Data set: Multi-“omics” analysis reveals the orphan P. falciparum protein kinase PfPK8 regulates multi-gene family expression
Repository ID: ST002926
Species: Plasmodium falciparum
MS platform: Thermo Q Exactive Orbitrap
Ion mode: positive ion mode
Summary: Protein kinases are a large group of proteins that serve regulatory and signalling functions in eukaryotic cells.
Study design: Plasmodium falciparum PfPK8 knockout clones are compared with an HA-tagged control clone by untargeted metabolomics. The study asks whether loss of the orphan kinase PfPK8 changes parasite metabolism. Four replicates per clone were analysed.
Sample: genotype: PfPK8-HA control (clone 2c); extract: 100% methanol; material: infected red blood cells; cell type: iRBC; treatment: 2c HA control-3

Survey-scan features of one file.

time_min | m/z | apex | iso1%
6.27 | 385.345 | 1.3e5 | -
6.28 | 200.201 | 3.5e5 | -
6.28 | 290.160 | 1.4e5 | -
6.30 | 724.526 | 1.3e5 | -
6.31 | 1203.334 | 5.3e5 | -
6.31 | 797.586 | 3.1e5 | -
6.31 | 598.540 | 2.6e5 | -
6.31 | 86.952 | 2.5e5 | -
6.31 | 649.631 | 1.7e5 | -
6.31 | 239.138 | 1.4e5 | -
6.34 | 86.066 | 3.9e5 | -
6.34 | 765.606 | 3.5e5 | -
6.34 | 844.740 | 3.4e5 | -
6.34 | 530.282 | 2.7e5 | -
6.36 | 401.341 | 3.5e5 | -
6.36 | 302.305 | 3.3e5 | -
6.36 | 86.178 | 1.4e5 | -
6.36 | 837.547 | 1.4e5 | -
6.38 | 288.290 | 2.3e5 | -
6.38 | 385.190 | 1.5e5 | -
6.39 | 195.123 | 6.2e5 | -
6.39 | 166.050 | 3.7e5 | -
6.39 | 909.255 | 3.0e5 | -
6.41 | 302.150 | 3.6e5 | -
6.41 | 87.176 | 3.2e5 | -
6.41 | 304.175 | 1.5e5 | -
6.41 | 984.277 | 1.4e5 | -
6.41 | 470.370 | 1.3e5 | -
6.41 | 130.966 | 1.2e5 | -
6.43 | 90.409 | 3.1e5 | -
6.43 | 187.144 | 2.4e5 | -
6.43 | 759.501 | 1.5e5 | -
6.43 | 765.528 | 1.4e5 | -
6.43 | 702.548 | 1.4e5 | -
6.44 | 708.545 | 2.4e5 | -
6.46 | 810.526 | 2.3e5 | -
6.47 | 314.280 | 1.1e6 | 21
6.47 | 690.506 | 6.4e5 | -
6.47 | 760.469 | 5.3e5 | -
6.47 | 615.571 | 2.8e5 | -
6.47 | 587.543 | 2.3e5 | -
6.47 | 1207.325 | 1.4e5 | -
6.47 | 729.526 | 1.3e5 | -
6.50 | 793.559 | 3.1e5 | -
6.50 | 705.525 | 3.1e5 | -
6.50 | 276.195 | 1.3e5 | -
6.52 | 871.757 | 3.8e5 | -
6.52 | 86.066 | 3.0e5 | -
6.52 | 90.520 | 2.0e5 | -
6.54 | 87.511 | 3.6e5 | -
6.55 | 87.735 | 1.0e6 | -
6.55 | 90.409 | 2.9e5 | -
6.55 | 650.641 | 2.5e5 | -
6.57 | 146.980 | 5.4e5 | -
6.57 | 897.772 | 4.9e5 | -
6.57 | 496.340 | 2.3e5 | -
6.58 | 605.548 | 8.8e5 | -
6.58 | 820.738 | 2.3e5 | -
6.58 | 132.065 | 2.1e5 | -
6.60 | 881.594 | 3.4e5 | -
6.60 | 86.066 | 3.2e5 | -
6.62 | 822.753 | 4.9e5 | -
6.62 | 735.641 | 1.3e5 | -
6.63 | 846.754 | 5.6e5 | -
6.63 | 852.791 | 2.5e5 | -
6.63 | 320.206 | 1.4e5 | -
6.63 | 274.165 | 1.2e5 | -
6.65 | 899.789 | 6.6e5 | -
6.65 | 116.070 | 2.5e5 | -
6.66 | 86.066 | 2.5e5 | -
6.66 | 250.188 | 2.3e5 | -
6.68 | 924.800 | 5.6e5 | -
6.68 | 789.552 | 5.5e5 | -
6.68 | 87.511 | 3.4e5 | -
6.68 | 691.510 | 2.8e5 | -
6.68 | 87.847 | 2.4e5 | -
6.68 | 239.149 | 1.8e5 | -
6.68 | 239.138 | 1.5e5 | -
6.69 | 87.735 | 9.4e5 | -
6.69 | 873.773 | 8.7e5 | -
6.69 | 87.400 | 7.0e5 | -
6.69 | 87.621 | 3.8e5 | -
6.69 | 378.212 | 3.6e5 | -
6.69 | 923.787 | 3.4e5 | -
6.69 | 823.757 | 2.8e5 | -
6.69 | 123.080 | 2.5e5 | -
6.69 | 950.815 | 2.2e5 | -
6.69 | 153.091 | 2.1e5 | -
6.69 | 868.737 | 1.2e5 | -
6.69 | 115.075 | 1.2e5 | -
6.69 | 453.343 | 1.2e5 | -
6.71 | 926.814 | 2.9e5 | -
6.71 | 87.175 | 2.3e5 | -
6.71 | 278.159 | 1.9e5 | -
6.72 | 902.815 | 7.4e5 | -
6.72 | 879.817 | 2.3e5 | -
6.72 | 124.039 | 1.9e5 | -
6.72 | 787.542 | 1.6e5 | -
6.72 | 318.167 | 1.4e5 | -
6.74 | 185.128 | 2.2e5 | -
6.77 | 87.400 | 6.5e5 | -
6.77 | 922.783 | 4.4e5 | -
6.77 | 786.533 | 4.2e5 | -
6.77 | 920.767 | 3.3e5 | -
6.77 | 864.800 | 3.1e5 | -
6.77 | 288.289 | 2.9e5 | -
6.77 | 708.544 | 2.4e5 | -
6.77 | 87.176 | 2.4e5 | -
6.77 | 90.520 | 2.3e5 | -
6.77 | 836.767 | 2.0e5 | -
6.77 | 607.560 | 1.9e5 | -
6.77 | 157.086 | 1.7e5 | -
6.79 | 866.583 | 2.6e5 | -
6.79 | 90.633 | 2.6e5 | -
6.79 | 836.542 | 2.5e5 | -
6.79 | 722.558 | 2.3e5 | -
6.81 | 578.522 | 3.3e5 | -
6.85 | 839.560 | 2.7e5 | -
6.87 | 837.770 | 1.6e5 | -
6.88 | 850.784 | 1.2e6 | 60
6.88 | 896.769 | 8.1e5 | -
6.88 | 87.735 | 8.0e5 | -
6.88 | 901.804 | 7.0e5 | -
6.88 | 878.812 | 5.9e5 | -
6.88 | 844.736 | 5.5e5 | -
6.88 | 90.633 | 3.6e5 | -
6.88 | 814.558 | 3.6e5 | -
6.88 | 894.754 | 3.5e5 | 58
6.88 | 198.149 | 3.4e5 | -
6.88 | 862.785 | 3.2e5 | -
6.88 | 216.179 | 3.1e5 | -
6.88 | 925.804 | 3.1e5 | -
6.88 | 262.165 | 2.8e5 | -
6.88 | 275.277 | 2.4e5 | -
6.88 | 168.123 | 2.4e5 | -
6.88 | 304.175 | 2.2e5 | -
6.88 | 87.847 | 1.5e5 | -
6.90 | 898.784 | 1.2e6 | -
6.90 | 788.549 | 1.1e6 | -
6.90 | 849.772 | 7.3e5 | -
6.90 | 870.754 | 5.8e5 | -
6.90 | 90.409 | 4.0e5 | -
6.90 | 838.556 | 3.6e5 | -
6.90 | 315.284 | 2.0e5 | -
6.90 | 886.784 | 1.7e5 | 86
6.91 | 604.537 | 1.7e5 | -
6.91 | 131.162 | 1.7e5 | -
6.93 | 888.799 | 2.1e5 | -
6.93 | 256.175 | 1.9e5 | -
6.93 | 904.591 | 1.7e5 | -
6.95 | 812.544 | 7.1e5 | -
6.95 | 878.574 | 2.7e5 | -
6.95 | 649.632 | 1.8e5 | -
6.95 | 828.703 | 1.7e5 | -
6.96 | 903.819 | 4.7e5 | -
6.96 | 179.106 | 4.1e5 | -
6.96 | 761.439 | 2.7e5 | -
6.96 | 251.164 | 2.6e5 | -
6.96 | 905.834 | 2.3e5 | -
6.96 | 1004.784 | 1.8e5 | -
6.96 | 684.203 | 1.7e5 | -
6.96 | 114.091 | 1.6e5 | -
6.96 | 87.839 | 1.6e5 | -
6.96 | 90.744 | 1.3e5 | -
6.98 | 274.274 | 9.4e5 | -
6.99 | 813.550 | 3.7e5 | -
6.99 | 1031.806 | 1.7e5 | -
6.99 | 615.404 | 1.7e5 | -
7.01 | 847.756 | 3.0e5 | -
7.01 | 86.066 | 1.7e5 | -
7.01 | 207.124 | 1.7e5 | -
7.03 | 948.798 | 2.2e5 | -
7.04 | 722.558 | 1.6e5 | -
7.04 | 1133.308 | 1.3e5 | -
7.06 | 692.521 | 5.3e5 | -
7.06 | 172.169 | 2.5e5 | -
7.06 | 837.546 | 2.4e5 | -
7.06 | 895.758 | 1.6e5 | -
7.06 | 87.511 | 1.4e5 | -
7.07 | 884.612 | 3.2e5 | -
7.07 | 950.814 | 1.7e5 | -
7.07 | 868.590 | 1.7e5 | -
7.07 | 890.813 | 1.6e5 | -
7.07 | 212.149 | 1.6e5 | -
7.07 | 632.525 | 1.5e5 | -
7.09 | 1058.291 | 2.0e5 | -
7.10 | 865.579 | 4.8e5 | -
7.10 | 204.123 | 1.9e5 | -
7.10 | 863.789 | 1.6e5 | -
7.10 | 343.197 | 1.2e5 | -
7.12 | 872.769 | 1.2e6 | -
7.12 | 87.624 | 1.1e6 | -
7.12 | 900.799 | 1.0e6 | -
7.12 | 877.803 | 9.7e5 | -
7.12 | 875.788 | 8.9e5 | -
7.12 | 87.735 | 5.2e5 | -
7.12 | 904.829 | 4.2e5 | -
7.12 | 200.201 | 3.0e5 | -
7.12 | 161.096 | 2.7e5 | -
7.12 | 318.191 | 2.5e5 | -
7.12 | 274.165 | 2.4e5 | -
7.12 | 440.250 | 2.3e5 | -
7.12 | 845.740 | 2.3e5 | -
7.12 | 276.196 | 2.1e5 | -
7.12 | 90.744 | 2.1e5 | -
7.12 | 336.201 | 2.0e5 | -
7.12 | 246.170 | 1.5e5 | -
7.12 | 130.086 | 1.4e5 | -
7.12 | 834.753 | 1.4e5 | -
7.12 | 104.070 | 1.4e5 | -
7.12 | 315.284 | 1.3e5 | -
7.12 | 784.515 | 1.3e5 | -
7.12 | 213.149 | 1.3e5 | -
7.14 | 848.769 | 9.9e5 | -
7.14 | 144.138 | 4.6e5 | -
7.14 | 606.552 | 4.1e5 | -
7.14 | 130.966 | 3.3e5 | -
7.14 | 864.797 | 2.0e5 | 35
7.14 | 227.128 | 1.8e5 | -
7.14 | 787.526 | 1.6e5 | -
7.14 | 132.964 | 1.4e5 | -
7.14 | 239.127 | 1.2e5 | -
7.14 | 326.244 | 1.2e5 | -
7.14 | 206.139 | 1.2e5 | -
7.14 | 908.256 | 1.2e5 | -
7.15 | 880.590 | 5.7e5 | -
7.15 | 688.586 | 1.5e5 | -
7.15 | 615.573 | 1.3e5 | -
7.17 | 1030.802 | 1.9e5 | -
7.17 | 1032.816 | 1.6e5 | -
7.18 | 284.222 | 2.5e5 | -
7.18 | 927.818 | 1.5e5 | -
7.18 | 98.067 | 1.2e5 | -
7.18 | 921.770 | 1.2e5 | -
7.22 | 87.735 | 3.7e5 | -
7.22 | 101.071 | 1.7e5 | -
7.22 | 906.605 | 1.4e5 | -
7.22 | 840.570 | 1.3e5 | -
7.22 | 879.579 | 1.2e5 | -
7.22 | 187.096 | 1.2e5 | -
7.23 | 855.577 | 3.5e5 | -
7.23 | 87.518 | 1.2e5 | -
7.25 | 453.344 | 1.7e5 | -
7.26 | 762.531 | 5.2e5 | -
7.28 | 760.732 | 2.2e5 | -
7.28 | 776.547 | 1.8e5 | -
7.28 | 530.282 | 1.6e5 | -
7.28 | 476.250 | 1.3e5 | -
7.29 | 87.840 | 1.8e5 | -
7.29 | 678.507 | 1.5e5 | -
7.31 | 219.098 | 1.2e5 | -
7.31 | 856.582 | 1.2e5 | -
7.33 | 854.575 | 5.2e5 | -
7.33 | 763.532 | 3.0e5 | -
7.33 | 177.091 | 1.8e5 | -
7.33 | 98.067 | 1.2e5 | -
7.34 | 693.525 | 2.5e5 | -
7.34 | 188.128 | 1.9e5 | -
7.34 | 87.400 | 1.8e5 | -
7.34 | 265.180 | 1.2e5 | -
7.44 | 828.702 | 1.8e5 | -
7.49 | 839.699 | 2.9e5 | -
7.49 | 87.840 | 1.4e5 | -
7.49 | 306.191 | 1.3e5 | -
7.50 | 843.729 | 5.7e5 | -
7.52 | 803.692 | 1.4e5 | -
7.52 | 288.180 | 1.2e5 | -
7.55 | 195.065 | 4.7e5 | -
7.55 | 827.700 | 3.2e5 | -
7.55 | 800.673 | 3.0e5 | -
7.55 | 87.518 | 2.3e5 | -
7.56 | 841.715 | 7.7e5 | -
7.56 | 171.101 | 2.4e5 | -
7.56 | 207.124 | 2.0e5 | -
7.56 | 812.613 | 1.5e5 | -
7.56 | 187.126 | 1.3e5 | -
7.58 | 144.982 | 1.0e6 | -
7.58 | 402.268 | 7.3e5 | -
7.58 | 437.410 | 3.6e5 | 31
7.58 | 840.703 | 2.0e5 | -
7.58 | 90.185 | 1.5e5 | -
7.58 | 392.228 | 1.3e5 | -
7.58 | 87.630 | 1.3e5 | -
7.60 | 169.086 | 4.4e5 | -
7.60 | 234.133 | 2.5e5 | -
7.60 | 619.478 | 1.4e5 | -
7.60 | 166.097 | 1.2e5 | -
7.62 | 733.619 | 1.2e6 | 31
7.62 | 149.023 | 9.9e5 | 7
7.62 | 801.683 | 8.8e5 | 54
7.62 | 90.409 | 8.3e5 | -
7.62 | 90.633 | 5.7e5 | -
7.62 | 842.719 | 4.7e5 | -
7.62 | 90.521 | 4.1e5 | -
7.62 | 829.715 | 4.0e5 | -
7.62 | 818.713 | 3.7e5 | -
7.62 | 90.745 | 3.0e5 | -
7.62 | 87.518 | 2.5e5 | -
7.62 | 233.914 | 2.0e5 | -
7.62 | 123.080 | 2.0e5 | -
7.62 | 761.645 | 2.0e5 | -
7.62 | 773.653 | 1.8e5 | -
7.62 | 393.311 | 1.7e5 | -
7.62 | 187.096 | 1.4e5 | -
7.62 | 256.165 | 1.4e5 | -
7.62 | 316.175 | 1.3e5 | -
7.62 | 141.091 | 1.3e5 | -
7.62 | 158.154 | 1.3e5 | -
7.62 | 87.400 | 1.2e5 | -
7.63 | 799.668 | 6.0e5 | -
7.63 | 757.621 | 3.4e5 | 35
7.63 | 290.160 | 2.6e5 | -
7.63 | 232.154 | 2.1e5 | -
7.63 | 809.654 | 2.0e5 | -
7.63 | 783.636 | 1.9e5 | -
7.63 | 348.201 | 1.7e5 | -
7.63 | 139.075 | 1.5e5 | -
7.63 | 177.054 | 1.5e5 | -
7.63 | 323.233 | 1.4e5 | -
7.63 | 97.065 | 1.4e5 | -
7.65 | 719.597 | 1.2e5 | -
7.66 | 155.106 | 2.2e5 | -
7.66 | 256.176 | 2.0e5 | -
7.66 | 116.070 | 1.8e5 | -
7.66 | 173.117 | 1.8e5 | -
7.66 | 156.175 | 1.3e5 | -
7.68 | 759.637 | 7.6e5 | 47
7.68 | 278.160 | 1.6e5 | -
7.68 | 157.086 | 1.6e5 | -
7.68 | 90.406 | 1.6e5 | -
7.68 | 320.170 | 1.6e5 | -
7.68 | 153.091 | 1.2e5 | -
7.70 | 729.590 | 1.3e6 | 42
7.70 | 717.590 | 1.0e6 | 32
7.70 | 334.186 | 3.3e5 | -
7.70 | 217.107 | 3.1e5 | -
7.70 | 304.175 | 2.2e5 | -
7.70 | 362.217 | 2.2e5 | -
7.70 | 221.175 | 2.2e5 | -
7.70 | 175.892 | 2.1e5 | -
7.70 | 211.133 | 2.1e5 | -
7.70 | 201.160 | 2.0e5 | -
7.70 | 227.128 | 2.0e5 | -
7.70 | 165.113 | 1.7e5 | -
7.70 | 235.913 | 1.6e5 | -
7.70 | 170.154 | 1.5e5 | -
7.70 | 376.233 | 1.4e5 | -
7.70 | 240.142 | 1.3e5 | -
7.70 | 313.176 | 1.2e5 | -
7.71 | 230.140 | 8.8e5 | -
7.71 | 218.138 | 6.7e5 | -
7.71 | 312.217 | 3.1e5 | -
7.71 | 129.102 | 3.1e5 | -
7.71 | 183.101 | 2.5e5 | -
7.71 | 230.175 | 2.4e5 | -
7.71 | 239.149 | 2.1e5 | -
7.71 | 276.181 | 2.0e5 | -
7.71 | 328.259 | 2.0e5 | -
7.71 | 212.149 | 1.8e5 | -
7.71 | 715.574 | 1.8e5 | -
7.71 | 276.144 | 1.6e5 | -
7.71 | 184.066 | 1.6e5 | -
7.71 | 88.075 | 1.6e5 | -
7.71 | 371.363 | 1.5e5 | -
7.71 | 341.244 | 1.5e5 | -
7.71 | 687.542 | 1.5e5 | -
7.71 | 831.697 | 1.3e5 | -
7.71 | 745.619 | 1.2e5 | -
7.73 | 195.123 | 8.8e5 | -
7.73 | 389.290 | 6.5e5 | -
7.73 | 213.160 | 4.9e5 | -
7.73 | 314.244 | 4.8e5 | -
7.73 | 189.114 | 4.5e5 | -
7.73 | 96.811 | 2.5e5 | -
7.73 | 115.086 | 2.2e5 | -
7.73 | 245.673 | 2.1e5 | -
7.73 | 202.217 | 1.8e5 | -
7.73 | 143.118 | 1.6e5 | -
7.74 | 428.373 | 1.1e6 | 35
7.74 | 138.091 | 1.0e6 | -
7.74 | 198.149 | 9.0e5 | -
7.74 | 282.279 | 5.9e5 | -
7.74 | 226.144 | 5.5e5 | -
7.74 | 656.415 | 4.6e5 | -
7.74 | 313.249 | 3.4e5 | -
7.74 | 494.359 | 3.3e5 | -
7.74 | 151.032 | 3.0e5 | -
7.76 | 439.327 | 1.0e6 | -
7.76 | 667.511 | 8.9e5 | -
7.76 | 369.237 | 8.9e5 | -
7.76 | 428.312 | 8.2e5 | -
7.76 | 520.340 | 7.8e5 | -
7.76 | 422.409 | 7.7e5 | -
7.76 | 555.411 | 7.5e5 | -
7.76 | 658.414 | 6.8e5 | -
7.76 | 524.300 | 5.3e5 | -
7.78 | 482.359 | 1.4e6 | -
7.78 | 482.323 | 1.3e6 | 26
7.78 | 423.431 | 1.1e6 | -
7.78 | 677.496 | 1.1e6 | 35
